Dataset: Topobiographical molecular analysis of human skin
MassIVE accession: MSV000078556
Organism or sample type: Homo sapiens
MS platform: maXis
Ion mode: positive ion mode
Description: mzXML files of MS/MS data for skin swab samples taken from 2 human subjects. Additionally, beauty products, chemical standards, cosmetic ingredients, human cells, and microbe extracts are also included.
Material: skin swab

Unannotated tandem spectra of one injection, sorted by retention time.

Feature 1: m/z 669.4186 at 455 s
mass/charge = 133.0883,141.0569,177.1176,283.2657,347.2616,589.4286,590.4279,591.4330,667.4777,669.4250
int = 9.4,10.8,9.4,28.1,11.2,100.0,34.3,13.4,14.1,13.0

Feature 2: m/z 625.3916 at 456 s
mass/charge = 244.1470,283.2625,284.2629,420.3064,452.2598,545.3991,546.4005,609.4559,610.4639,611.4691
int = 9.7,100.0,11.5,9.3,9.7,60.6,10.4,37.2,11.5,11.9

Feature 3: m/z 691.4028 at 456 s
mass/charge = 239.0908,287.1493,309.1221,337.1052,365.1345,527.3972,571.4203,572.4181,587.4133,589.4320
int = 21.1,21.5,20.6,25.8,34.5,23.5,100.0,46.4,24.4,28.7

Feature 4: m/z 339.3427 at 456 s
mass/charge = 123.1146,163.0753,163.1086,163.1501,167.1436,224.2090,237.2152,303.3061,321.3157,337.1036
int = 9.1,7.9,7.0,7.5,8.3,7.5,6.4,8.1,6.2,100.0

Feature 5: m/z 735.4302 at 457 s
mass/charge = 183.1082,283.1084,392.2909,615.4414,616.4483,617.4409,631.4463,633.4435,634.4588,635.4554
int = 13.5,11.1,15.5,100.0,21.0,13.5,13.9,12.3,12.7,33.7

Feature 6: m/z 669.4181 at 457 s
mass/charge = 93.0681,116.0809,199.0630,233.1206,243.1536,362.1438,589.4263,590.4307,629.3096,667.4401
int = 7.4,8.0,8.0,8.0,8.0,8.0,100.0,37.3,7.7,8.7

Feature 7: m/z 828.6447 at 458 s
mass/charge = 109.1032,133.0876,173.1541,231.1928,309.2777,310.2798,811.5693,812.5678,824.4498,825.4479
int = 5.6,9.4,12.5,10.7,100.0,28.1,13.8,10.5,7.7,5.6

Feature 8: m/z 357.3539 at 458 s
mass/charge = 105.0341,111.0848,139.1105,149.1322,153.1591,163.0752,195.1758,303.3059,321.3181,355.2865
int = 42.7,7.6,8.2,9.3,7.8,100.0,7.4,13.0,14.1,8.5

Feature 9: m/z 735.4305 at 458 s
mass/charge = 283.1149,379.3157,479.3399,572.4505,615.4420,616.4476,634.4564,635.4597,656.4917,733.4743
int = 38.9,100.0,47.4,32.6,90.5,45.3,41.0,44.2,34.7,35.8

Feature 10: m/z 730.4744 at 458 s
mass/charge = 137.0949,397.2447,615.4496,633.4550,634.4547,635.4618,655.5010,694.5126,727.6241,728.6113
int = 7.9,8.5,8.5,100.0,49.0,14.0,8.7,8.2,9.6,11.4

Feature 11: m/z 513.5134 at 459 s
mass/charge = 123.1161,125.1309,221.2261,239.2374,240.2389,257.2471,258.2502,275.2579,453.3320,510.3465
int = 14.0,9.5,15.7,92.8,27.2,100.0,30.6,12.2,15.2,11.5

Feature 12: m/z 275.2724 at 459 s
mass/charge = 103.0765,111.0802,121.0976,135.1153,145.1191,159.1383,167.1455,169.0920,257.2463,258.2509
int = 8.7,6.5,5.3,5.3,12.3,6.3,5.6,5.6,100.0,16.5

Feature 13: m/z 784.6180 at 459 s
mass/charge = 109.1066,227.1243,309.2784,310.2790,311.2788,571.2994,767.5499,768.5546,781.4016,781.5149
int = 8.7,7.4,100.0,20.7,7.4,6.1,12.9,12.2,7.4,6.1

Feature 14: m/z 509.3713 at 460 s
mass/charge = 126.1021,139.1153,225.1449,239.2404,257.2468,283.1781,427.3338,441.2081,506.3569,507.3447
int = 24.4,31.3,24.4,100.0,59.2,34.8,29.6,27.0,36.5,40.0

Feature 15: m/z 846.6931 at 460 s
mass/charge = 117.0893,173.1551,231.1933,289.2353,295.1937,313.2077,314.2113,529.2676,551.4343,552.4324
int = 43.3,100.0,61.9,36.1,39.2,30.9,25.8,28.9,35.1,46.4

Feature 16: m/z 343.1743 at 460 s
mass/charge = 105.0338,106.0357,163.0756,163.1061,164.0761,243.2033,265.1086,280.2202,313.2058,341.2698
int = 56.8,6.3,100.0,6.1,21.9,5.6,5.6,5.9,8.5,9.3

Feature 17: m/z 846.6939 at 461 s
mass/charge = 115.1110,173.1501,231.1954,233.1771,317.9832,347.2692,464.2239,507.3186,808.0128,830.6231
int = 44.3,100.0,37.5,29.5,27.3,29.5,31.8,37.5,39.8,62.5

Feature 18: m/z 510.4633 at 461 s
mass/charge = 133.0821,177.1112,195.1215,265.1716,283.1738,455.3098,493.4090,494.4057,507.3294,508.3653
int = 19.2,22.9,10.6,14.2,39.4,10.3,100.0,23.2,10.6,10.6

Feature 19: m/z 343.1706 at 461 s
mass/charge = 105.0339,106.0348,111.0446,129.0537,146.0980,163.0745,164.0829,224.1435,296.1986,304.2465
int = 42.8,5.0,11.5,4.8,5.4,100.0,15.0,7.0,4.8,5.2

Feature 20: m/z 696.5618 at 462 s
mass/charge = 221.1479,303.2451,309.2782,310.2789,353.0796,353.2976,553.3575,679.4982,680.5004,693.4333
int = 8.6,9.3,100.0,41.2,11.8,9.9,9.3,29.7,10.5,8.9

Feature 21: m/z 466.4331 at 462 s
mass/charge = 133.0884,134.0888,155.1729,211.2425,239.1492,299.2917,384.2592,411.3577,449.3846,450.3893
int = 12.2,8.8,8.8,13.9,19.9,10.5,9.1,12.8,100.0,28.1

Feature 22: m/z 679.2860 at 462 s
mass/charge = 177.1097,225.2583,309.2788,337.1045,338.1071,365.1360,366.1383,367.1408,479.3526,677.4495
int = 4.3,3.4,8.3,34.4,10.3,100.0,32.2,4.8,4.3,4.7

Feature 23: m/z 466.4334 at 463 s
mass/charge = 133.0854,173.0974,177.1137,195.1206,221.1382,239.1494,255.2676,282.2443,449.3827,450.3892
int = 24.6,8.6,11.2,12.1,11.5,37.4,11.8,8.9,100.0,51.1

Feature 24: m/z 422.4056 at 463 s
mass/charge = 105.0738,133.0869,177.1124,195.1249,275.2762,299.2884,340.2904,405.3569,406.3594,407.3590
int = 10.4,24.5,18.3,59.4,14.7,11.2,11.9,100.0,29.9,22.7

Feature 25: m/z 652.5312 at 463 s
mass/charge = 121.0999,177.1151,233.1237,309.2799,310.2854,337.1039,338.1075,483.3793,635.4816,650.4493
int = 8.9,5.2,5.7,37.3,8.0,100.0,15.3,5.0,8.9,5.3

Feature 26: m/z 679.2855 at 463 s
mass/charge = 241.1858,336.8633,337.1040,338.1078,339.1072,365.0520,365.1360,365.2344,366.1386,677.4315
int = 3.3,3.3,48.9,8.4,6.0,3.6,100.0,3.1,19.2,4.4

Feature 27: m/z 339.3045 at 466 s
mass/charge = 105.0330,142.9809,170.9911,225.0495,313.2112,321.2136,335.8823,337.1041,337.2101,337.3050
int = 2.9,3.2,3.6,2.9,2.9,4.7,2.9,100.0,3.7,2.9

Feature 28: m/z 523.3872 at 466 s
mass/charge = 141.0403,188.1006,203.1856,309.2799,310.2906,323.8927,520.4736,521.2013,521.3506,521.4779
int = 25.0,26.0,27.1,77.1,57.3,27.1,39.6,54.1,100.0,43.7

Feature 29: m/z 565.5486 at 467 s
mass/charge = 157.1211,247.2413,265.2520,266.2564,283.2629,284.2667,309.2799,529.4963,530.4963,548.5084
int = 8.7,17.9,100.0,15.2,61.3,9.8,10.5,13.5,8.1,9.8

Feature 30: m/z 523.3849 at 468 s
mass/charge = 139.0730,177.0911,209.0799,211.0977,309.2831,313.2755,479.3850,521.2104,521.3426,521.4299
int = 23.8,38.5,68.8,56.9,32.1,52.3,30.3,51.4,100.0,32.1

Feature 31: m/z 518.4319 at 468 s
mass/charge = 227.1279,228.1323,243.1199,245.1382,246.1425,313.2737,314.2798,481.3453,483.3670,484.3701
int = 71.9,20.8,12.9,100.0,13.8,80.1,36.4,11.3,53.9,19.5

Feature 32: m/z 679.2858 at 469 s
mass/charge = 149.0934,337.1043,338.1093,339.1076,365.1360,366.1374,391.8105,417.1161,675.4725,677.4538
int = 6.4,48.8,16.1,4.6,100.0,32.4,4.0,3.4,4.4,8.3

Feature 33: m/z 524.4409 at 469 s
mass/charge = 95.0849,96.0923,124.1249,155.0688,283.1754,393.7453,479.4007,507.5335,521.3458,522.3492
int = 23.8,27.6,22.9,25.7,37.2,23.8,34.3,24.8,100.0,65.7

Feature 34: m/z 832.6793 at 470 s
mass/charge = 135.0803,214.1511,258.1938,265.1710,345.1800,365.1301,507.2965,521.3459,523.3500,815.6025
int = 32.9,34.2,41.1,37.0,34.2,100.0,34.2,68.5,50.7,41.1

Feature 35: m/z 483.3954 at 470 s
mass/charge = 141.1121,171.1149,179.0973,239.2380,297.2572,352.0630,427.2155,435.3678,462.3496,481.3637
int = 27.2,14.2,14.2,14.2,16.7,14.2,15.4,20.4,14.8,100.0

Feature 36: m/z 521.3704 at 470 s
mass/charge = 227.1281,228.1322,245.1400,246.1422,313.2747,314.2792,381.3066,483.3668,484.3704,519.3582
int = 45.1,14.3,48.8,16.0,38.5,18.0,18.4,100.0,51.2,18.4

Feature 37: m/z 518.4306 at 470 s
mass/charge = 97.1027,105.0331,125.0938,227.1290,228.1358,245.1398,313.2752,481.3497,483.3663,484.3733
int = 13.8,10.5,10.0,62.5,16.7,34.8,35.8,13.1,100.0,24.3

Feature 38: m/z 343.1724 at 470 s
mass/charge = 105.0336,105.0657,106.0380,163.0750,164.0771,291.2067,340.3904,341.3199,341.4049,343.1755
int = 49.3,7.5,7.5,100.0,14.8,8.8,8.1,7.0,7.5,7.5

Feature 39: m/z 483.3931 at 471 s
mass/charge = 97.1008,133.0878,171.1015,227.1347,239.1534,435.3619,436.3705,480.3513,480.3868,481.3675
int = 26.7,31.7,41.6,43.6,72.3,38.6,44.6,58.4,54.4,100.0

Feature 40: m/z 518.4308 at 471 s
mass/charge = 177.0933,227.1276,228.1294,245.1393,313.2700,348.1825,481.3460,483.3664,484.3644,499.3874
int = 8.2,36.8,14.4,23.9,25.2,7.7,7.7,100.0,11.1,7.2

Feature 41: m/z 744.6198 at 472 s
mass/charge = 133.0848,177.1163,313.3177,314.2571,365.1312,427.3044,475.2704,707.4431,727.5599,728.5647
int = 34.9,50.0,64.0,27.9,33.7,29.1,31.4,29.1,100.0,36.1

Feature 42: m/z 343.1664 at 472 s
mass/charge = 80.8724,105.0356,106.0374,119.1277,163.0746,164.0773,253.2557,281.2487,309.1949,340.3882
int = 7.6,36.4,11.4,7.3,100.0,8.4,6.5,8.7,6.5,7.9

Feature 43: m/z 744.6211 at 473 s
mass/charge = 133.0842,177.1080,313.3040,337.1048,357.3353,365.1272,473.0523,503.3117,727.5541,728.5618
int = 37.8,34.3,16.4,20.9,17.4,20.9,16.9,28.9,100.0,57.2

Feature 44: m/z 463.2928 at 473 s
mass/charge = 173.1514,214.1598,267.1749,279.2258,303.7959,361.3355,363.3387,383.3117,384.3164,385.3183
int = 12.2,7.4,7.1,6.2,7.7,8.9,9.8,100.0,19.6,10.4

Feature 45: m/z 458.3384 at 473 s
mass/charge = 105.0758,151.0975,167.1430,202.0677,299.2861,361.3289,362.3342,438.3921,443.2640,455.3745
int = 14.8,55.4,10.3,9.2,15.5,100.0,41.0,9.6,10.3,12.9

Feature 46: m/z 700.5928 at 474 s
mass/charge = 133.0865,163.0734,177.1125,313.3105,337.1021,343.1526,357.3362,459.2879,683.5294,684.5348
int = 25.4,28.5,24.9,48.9,38.2,27.6,24.9,28.5,94.3,100.0

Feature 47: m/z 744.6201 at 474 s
mass/charge = 135.1061,160.0906,252.9900,308.2167,337.1048,527.3526,727.5592,728.5602,741.4703,742.6465
int = 55.8,55.8,58.1,55.8,65.1,62.8,100.0,90.7,72.1,62.8

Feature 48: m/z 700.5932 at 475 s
mass/charge = 105.0350,133.0858,163.0758,177.1107,313.3094,314.3087,343.1519,683.5286,684.5366,698.4885
int = 16.9,37.6,27.2,18.8,33.8,17.4,21.1,100.0,64.8,20.2

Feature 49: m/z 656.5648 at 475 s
mass/charge = 133.0850,134.0872,177.1141,221.1345,265.1625,357.3361,415.2513,639.5040,640.5065,641.5081
int = 30.2,15.1,15.4,26.6,12.1,11.5,13.9,100.0,53.3,11.8

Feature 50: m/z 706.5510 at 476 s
mass/charge = 171.1174,175.1468,208.1300,365.1340,366.1405,488.3447,543.4440,703.4265,703.4645,704.5161
int = 4.6,4.6,5.0,100.0,34.1,4.5,5.7,8.0,10.7,5.7

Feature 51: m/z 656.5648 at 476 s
mass/charge = 133.0857,177.1147,221.1390,265.1646,309.1926,313.3112,357.3342,639.5051,640.5062,641.5101
int = 27.5,14.9,13.4,17.8,12.4,26.9,16.5,100.0,38.9,18.6

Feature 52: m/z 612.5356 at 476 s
mass/charge = 133.0825,265.1584,313.3062,353.2229,371.2306,464.3953,551.4553,595.4775,596.4849,597.4913
int = 10.5,11.7,14.6,7.3,13.0,6.9,6.9,100.0,14.6,7.5

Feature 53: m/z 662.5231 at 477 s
mass/charge = 177.1070,226.1544,309.2184,327.2181,345.2340,346.2408,350.2742,579.4531,580.4802,658.5426
int = 54.2,60.4,62.5,97.9,100.0,54.2,52.1,77.1,89.6,56.3

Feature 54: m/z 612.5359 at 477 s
mass/charge = 133.0862,177.1118,221.1402,309.1893,313.3094,357.3357,371.2298,595.4759,596.4814,597.4803
int = 17.7,17.6,9.6,4.7,7.5,7.9,15.7,100.0,25.7,9.5

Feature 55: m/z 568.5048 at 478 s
mass/charge = 133.0858,177.1102,221.1360,313.3134,327.2018,357.3341,463.4037,551.4523,552.4562,553.4605
int = 13.7,9.4,5.6,6.2,15.5,11.0,6.6,100.0,24.5,11.0

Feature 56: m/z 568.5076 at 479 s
mass/charge = 133.0843,177.1136,221.1380,265.1665,313.3095,327.2002,328.2050,357.3356,551.4501,552.4529
int = 9.3,13.4,5.8,4.6,11.2,19.4,4.5,7.9,100.0,28.3

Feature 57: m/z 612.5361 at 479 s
mass/charge = 133.0854,177.1131,221.1425,227.1332,313.3082,357.3387,371.2278,595.4798,596.4841,597.4808
int = 25.9,23.2,28.5,13.6,47.4,15.4,18.9,100.0,57.0,26.8

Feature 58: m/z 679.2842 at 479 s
mass/charge = 151.0737,199.1107,283.2672,337.1048,338.1084,339.1075,365.1353,366.1388,499.2669,677.5145
int = 4.3,4.3,4.5,60.3,17.5,7.2,100.0,37.5,4.7,5.6

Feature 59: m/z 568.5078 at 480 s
mass/charge = 133.0874,177.1096,221.1373,313.3084,327.1998,328.2046,357.3349,551.4510,552.4540,553.4564
int = 20.5,9.3,8.2,9.2,17.4,4.1,11.6,100.0,35.7,11.6

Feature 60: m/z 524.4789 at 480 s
mass/charge = 133.0863,177.1113,195.1236,221.1371,283.1742,313.3102,357.3346,507.4256,508.4293,509.4338
int = 15.1,13.8,4.8,9.4,24.7,11.0,6.4,100.0,40.0,7.7

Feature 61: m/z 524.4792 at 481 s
mass/charge = 133.0865,177.1117,221.1366,239.1507,283.1761,313.3103,357.3337,507.4244,508.4286,509.4286
int = 16.2,10.6,4.6,3.8,23.4,10.4,4.8,100.0,35.7,7.3

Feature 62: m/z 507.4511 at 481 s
mass/charge = 133.0857,177.1063,240.1616,283.1748,313.3043,427.3405,428.3430,429.3449,463.3975,505.3636
int = 21.1,17.6,7.7,25.6,7.7,100.0,43.8,12.8,9.3,8.0

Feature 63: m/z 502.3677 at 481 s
mass/charge = 113.1413,129.0486,160.1208,195.0660,195.1198,196.1257,317.2958,405.3577,406.3575,422.3837
int = 7.4,7.4,7.4,6.8,27.0,6.8,6.8,100.0,26.1,7.4

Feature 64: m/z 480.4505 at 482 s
mass/charge = 133.0861,177.1115,239.1490,240.1480,313.3105,314.3108,357.3351,463.3993,464.4024,465.4043
int = 14.5,8.3,27.2,2.4,6.5,2.6,3.8,100.0,25.4,5.4

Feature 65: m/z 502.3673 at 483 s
mass/charge = 124.9926,125.0638,133.0914,147.0417,195.1206,297.9362,405.3607,406.3581,422.3835,428.8073
int = 17.7,9.4,9.1,9.4,15.0,11.4,100.0,43.7,16.9,9.1

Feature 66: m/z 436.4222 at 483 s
mass/charge = 133.0862,134.0903,177.1126,195.1231,196.1255,225.2591,313.3069,419.3729,420.3771,421.3764
int = 21.8,3.1,8.2,35.5,3.6,2.9,6.8,100.0,29.4,6.6

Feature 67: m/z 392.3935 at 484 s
mass/charge = 107.0683,133.0871,151.0968,152.1001,169.1928,195.1213,225.2633,375.3461,376.3506,377.3495
int = 8.2,39.2,100.0,17.2,8.2,13.5,11.7,84.8,40.6,13.2

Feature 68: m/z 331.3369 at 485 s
mass/charge = 105.0336,106.0364,107.0700,148.0826,149.0595,150.0633,159.1159,187.1445,193.0798,203.8635
int = 22.8,8.6,5.1,4.3,100.0,12.7,4.3,4.7,4.1,4.1

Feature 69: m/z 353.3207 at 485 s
mass/charge = 113.0841,131.0892,227.1871,281.2794,313.2913,318.9873,331.3069,332.3000,334.3059,351.2086
int = 63.9,61.1,58.4,61.1,66.7,66.7,100.0,63.9,66.7,77.8

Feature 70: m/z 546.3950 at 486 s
mass/charge = 133.0868,337.1091,449.3820,450.3845,451.3834,466.4098,467.4073,471.3648,543.3796,544.3942
int = 11.5,10.3,100.0,27.9,10.3,19.0,8.9,9.5,13.4,14.2

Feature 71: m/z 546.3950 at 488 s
mass/charge = 239.1537,273.1656,337.1029,449.3848,450.3866,466.4092,467.4131,543.4083,544.3797,544.4292
int = 11.4,13.1,12.8,100.0,17.1,29.5,10.7,11.7,10.1,9.1

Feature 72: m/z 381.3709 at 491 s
mass/charge = 95.0828,132.0900,133.1035,145.0989,147.1158,159.1165,227.1737,255.2044,287.2706,315.3024
int = 35.7,26.1,29.3,100.0,35.1,29.3,28.7,21.7,22.9,23.6

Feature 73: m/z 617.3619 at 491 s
mass/charge = 151.0323,209.1323,258.0691,283.1301,323.1775,397.3857,398.3817,427.3612,569.3906,572.3741
int = 55.6,53.3,57.8,53.3,55.6,100.0,68.9,62.2,55.6,60.0

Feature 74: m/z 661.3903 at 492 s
mass/charge = 142.9347,239.0853,265.1572,343.0922,419.3733,541.4047,581.3976,650.9639,651.4766,653.9440
int = 31.1,41.0,32.0,23.8,25.4,100.0,32.8,32.8,26.2,32.0

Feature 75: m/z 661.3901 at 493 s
mass/charge = 142.9386,237.0723,239.0862,439.3826,541.4079,542.4075,557.4017,582.4952,583.4816,659.4715
int = 22.6,30.1,22.1,23.5,100.0,29.7,42.5,34.1,20.8,42.9

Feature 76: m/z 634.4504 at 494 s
mass/charge = 131.0851,177.1140,537.4365,538.4388,554.4628,555.4631,556.4764,559.4241,628.9562,632.5612
int = 11.3,9.5,30.3,20.8,100.0,23.5,10.1,30.6,14.1,13.5

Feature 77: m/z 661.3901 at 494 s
mass/charge = 142.9375,239.0860,265.1007,283.1143,541.4064,542.4119,558.4178,581.4013,581.4542,582.4864
int = 21.3,16.5,18.4,11.1,100.0,39.0,13.1,14.0,9.9,18.9

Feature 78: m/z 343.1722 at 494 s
mass/charge = 105.0338,106.0365,138.9887,139.0684,163.0748,164.0784,261.0323,293.2223,324.2007,341.2686
int = 31.7,9.1,8.2,5.5,100.0,14.4,5.0,5.3,5.5,5.0

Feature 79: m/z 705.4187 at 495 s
mass/charge = 111.0425,265.1004,365.1377,366.1386,497.3840,585.4308,586.4353,603.4541,605.4515,703.4623
int = 15.8,24.6,100.0,18.6,12.6,69.5,33.7,16.5,12.3,14.0

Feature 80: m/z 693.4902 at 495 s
mass/charge = 133.1028,227.1309,228.1382,351.1269,398.2173,484.3710,486.3693,655.4743,686.5298,691.4709
int = 64.1,100.0,66.7,79.5,84.6,79.5,69.2,94.9,69.2,82.0

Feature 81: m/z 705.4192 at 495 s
mass/charge = 142.9368,239.0868,243.1226,365.1351,366.1379,542.4125,585.4339,586.4341,605.4464,621.4202
int = 10.8,15.6,11.1,100.0,30.9,10.8,69.2,29.3,10.8,9.9

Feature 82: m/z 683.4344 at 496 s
mass/charge = 337.1097,365.1365,366.1416,367.1454,559.4171,582.4548,603.4445,604.4464,605.4479,653.4720
int = 11.2,19.5,20.4,9.6,11.6,9.8,100.0,51.0,24.6,12.8

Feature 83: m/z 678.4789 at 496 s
mass/charge = 204.1333,337.1042,338.1070,365.1354,366.1412,581.4615,582.4749,598.4852,599.4942,603.4437
int = 5.9,33.3,12.0,100.0,18.4,14.7,5.9,54.5,29.6,28.4

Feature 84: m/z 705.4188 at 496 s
mass/charge = 163.0752,239.0859,283.1145,365.1356,366.1384,585.4321,586.4357,604.4537,605.4306,702.6225
int = 9.2,9.1,6.2,100.0,30.2,32.9,7.0,6.9,6.7,6.5

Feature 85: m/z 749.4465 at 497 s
mass/charge = 270.2026,287.1412,365.1302,450.3193,629.4598,630.4576,645.4633,648.4644,649.4755,661.3486
int = 10.1,11.0,20.4,8.5,100.0,14.8,8.8,13.5,23.9,9.8

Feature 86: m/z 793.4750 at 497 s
mass/charge = 107.0847,167.1095,295.2360,337.1022,365.1369,481.3640,673.4821,674.4838,693.4962,791.5508
int = 30.5,22.9,23.7,44.1,23.7,28.8,100.0,56.0,39.8,28.0

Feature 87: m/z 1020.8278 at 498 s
mass/charge = 107.0848,115.1102,117.0934,173.1562,201.8726,231.1923,463.3075,465.3341,677.7327,1017.6088
int = 51.2,51.2,56.1,51.2,56.1,100.0,56.1,61.0,53.7,56.1

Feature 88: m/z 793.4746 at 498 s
mass/charge = 337.1050,365.1338,629.4515,673.4855,674.4858,691.4958,692.4952,713.5538,714.5421,791.5549
int = 18.2,41.7,18.7,100.0,31.6,27.3,32.1,18.7,24.6,19.3

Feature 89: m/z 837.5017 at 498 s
mass/charge = 107.0868,141.1134,173.1522,227.1183,717.5089,718.5245,736.5261,737.5240,757.5640,835.5693
int = 24.2,27.3,24.2,24.2,100.0,32.3,54.5,34.3,27.3,39.4

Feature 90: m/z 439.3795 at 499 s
mass/charge = 105.0676,109.1005,113.0990,119.0839,131.0882,147.1169,149.0977,205.1602,423.3713,437.3477
int = 90.4,69.2,59.6,82.6,71.1,59.6,100.0,78.8,86.5,75.0

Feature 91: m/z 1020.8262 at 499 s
mass/charge = 115.1168,117.0943,149.1420,215.1648,231.1949,257.1595,289.2375,359.0552,545.2551,1003.7487
int = 56.8,47.0,43.1,49.0,56.8,49.0,100.0,47.0,49.0,82.3

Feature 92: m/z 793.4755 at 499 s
mass/charge = 353.1472,365.1369,454.3569,477.3537,587.4472,673.4940,691.4836,692.5038,693.4995,694.4947
int = 32.6,35.8,29.5,34.7,31.6,100.0,32.6,66.3,33.7,41.1

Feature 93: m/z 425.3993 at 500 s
mass/charge = 133.1010,163.1474,203.1780,205.1952,207.1734,217.1973,219.2130,245.2254,329.2881,407.3629
int = 62.8,33.1,39.5,100.0,33.7,37.2,34.9,34.9,38.4,41.3

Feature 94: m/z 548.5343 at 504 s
mass/charge = 97.0988,116.0724,282.2787,289.1878,295.2249,300.2896,337.1078,373.2501,510.9618,518.9935
int = 27.9,22.5,31.5,25.2,36.0,100.0,42.3,23.4,22.5,26.1

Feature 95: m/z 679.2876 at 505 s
mass/charge = 255.9143,337.1051,338.1063,365.1357,366.1378,367.1431,437.3270,493.3491,561.3722,677.4351
int = 3.4,47.7,15.6,100.0,41.1,4.7,3.3,3.4,3.6,7.0

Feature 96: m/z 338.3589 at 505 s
mass/charge = 123.1182,149.1303,170.1548,198.1858,226.2164,254.2523,282.2789,303.3029,321.3131,322.3184
int = 24.3,24.3,24.8,30.0,30.9,28.7,20.0,49.5,100.0,41.3

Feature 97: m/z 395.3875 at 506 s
mass/charge = 105.0703,119.0858,125.1322,133.1017,145.1017,147.1168,159.1162,173.1330,241.1949,289.2916
int = 60.6,50.7,47.9,58.5,83.8,62.7,100.0,64.8,69.0,57.0

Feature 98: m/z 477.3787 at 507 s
mass/charge = 121.1021,126.9767,153.1042,157.1233,163.1468,183.1414,207.1073,239.1428,255.2151,319.2647
int = 84.4,78.1,100.0,75.0,68.7,81.3,78.1,93.7,71.9,78.1

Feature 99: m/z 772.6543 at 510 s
mass/charge = 133.0894,141.1655,177.1257,333.2420,363.2384,365.1373,366.1394,610.4973,755.5824,756.5916
int = 65.0,65.0,75.0,62.5,62.5,70.0,82.5,87.5,72.5,100.0

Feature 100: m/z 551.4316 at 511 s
mass/charge = 115.1119,173.1531,539.9132,540.4114,542.3864,542.8864,548.4240,548.9267,549.4271,549.4756
int = 68.5,89.9,86.6,100.0,76.5,60.4,64.4,100.0,58.4,67.8

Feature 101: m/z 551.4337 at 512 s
mass/charge = 173.1535,539.9119,540.4120,540.9186,542.3876,542.8829,548.4303,548.9279,549.4268,549.4781
int = 50.2,37.1,48.9,25.3,21.3,20.8,66.1,100.0,26.7,27.6

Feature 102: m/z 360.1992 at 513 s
mass/charge = 105.0327,106.0352,117.0556,117.8637,131.0713,163.0757,164.0777,165.2104,221.1139,324.1577
int = 29.3,3.0,2.9,2.9,3.4,100.0,15.3,2.9,3.4,3.0

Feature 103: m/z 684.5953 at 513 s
mass/charge = 227.1243,337.0905,365.1397,366.1506,367.1352,415.2507,423.3567,667.5319,668.5457,682.5681
int = 27.9,34.1,20.9,25.6,41.1,21.7,24.8,100.0,45.7,26.4

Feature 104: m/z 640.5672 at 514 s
mass/charge = 111.1179,151.0787,178.1299,233.0295,244.1655,297.3187,365.1430,385.3551,623.5104,624.5219
int = 42.9,41.1,41.1,41.1,46.4,58.9,41.1,53.6,94.6,100.0

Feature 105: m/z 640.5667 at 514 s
mass/charge = 117.0900,177.1103,265.1626,309.2781,341.3387,371.2311,385.3722,623.5060,624.5175,625.5145
int = 23.9,15.4,22.4,19.4,42.3,17.9,20.4,100.0,55.7,14.9

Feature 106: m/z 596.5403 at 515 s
mass/charge = 133.0873,177.1109,221.1402,265.1588,328.2067,341.3411,385.3558,579.4821,580.4875,581.4977
int = 18.3,20.2,18.0,11.4,10.4,19.0,31.0,100.0,28.8,13.0

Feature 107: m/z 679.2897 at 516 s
mass/charge = 122.1019,203.1772,231.1968,283.2628,337.1039,338.1096,339.1187,365.1343,366.1398,640.3262
int = 7.0,6.5,6.5,9.7,70.8,18.1,10.3,100.0,41.9,7.3

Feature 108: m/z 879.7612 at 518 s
mass/charge = 289.1878,302.1968,307.2191,451.3507,452.3559,452.4117,453.3449,469.3701,621.3442,749.5895
int = 9.2,9.7,10.1,100.0,28.1,9.7,12.2,31.9,9.7,9.2

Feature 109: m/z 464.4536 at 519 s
mass/charge = 133.0862,141.1630,151.0948,177.1098,195.1213,276.1476,403.3673,410.2733,447.4041,448.4078
int = 7.2,7.2,7.2,12.3,10.9,7.7,16.0,7.7,100.0,14.6

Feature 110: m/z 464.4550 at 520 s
mass/charge = 133.0882,145.0998,151.0917,177.1127,195.1233,341.3346,421.3867,447.4035,448.4096,449.4118
int = 17.8,7.2,8.4,16.0,20.8,12.0,7.2,100.0,38.9,10.2

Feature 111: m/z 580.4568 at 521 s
mass/charge = 173.1530,231.1981,568.9365,569.4297,569.9333,571.4078,571.9056,577.4446,577.9522,578.4470
int = 44.8,33.2,46.1,46.1,38.8,36.6,46.1,63.4,100.0,69.4

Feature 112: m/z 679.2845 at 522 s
mass/charge = 337.1033,338.1070,365.1360,366.1379,367.1358,666.4846,676.3943,676.6199,677.4678,677.6037
int = 48.6,8.9,100.0,22.7,7.7,3.0,3.2,7.6,5.0,3.3

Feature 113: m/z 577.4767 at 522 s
mass/charge = 115.1124,173.1522,231.1948,269.7190,347.2770,568.9333,569.4345,569.9393,571.4119,571.9114
int = 15.6,23.5,21.9,28.5,13.3,100.0,90.8,51.7,42.7,17.3

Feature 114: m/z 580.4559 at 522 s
mass/charge = 173.1539,243.1761,568.9287,569.4306,569.9395,571.4099,571.9100,577.4444,577.9486,578.4485
int = 38.2,25.9,63.0,48.5,23.2,24.0,31.3,100.0,84.2,80.1

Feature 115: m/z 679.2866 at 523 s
mass/charge = 215.1268,277.2357,302.9645,318.2172,337.1052,338.1082,365.1351,366.1384,493.3841,677.6042
int = 5.6,5.3,5.6,5.1,48.9,11.5,100.0,28.9,5.6,5.3

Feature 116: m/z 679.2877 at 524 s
mass/charge = 135.1106,337.1046,338.1096,365.1351,366.1376,367.1516,676.4820,677.4756,677.5130,677.6213
int = 4.5,56.2,10.6,100.0,21.2,6.1,5.8,6.6,5.0,5.3

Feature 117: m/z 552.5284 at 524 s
mass/charge = 263.2338,272.2584,277.2190,280.2645,281.2663,295.2280,314.2684,315.2715,534.4861,535.4870
int = 29.0,19.2,16.2,100.0,24.6,28.3,80.5,20.5,29.0,15.8

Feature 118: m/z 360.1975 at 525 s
mass/charge = 91.0591,105.0341,117.0878,122.8522,129.0937,157.1730,163.0755,163.8279,164.0798,331.7478
int = 3.1,42.2,3.1,3.4,2.9,3.2,100.0,2.9,11.4,3.8
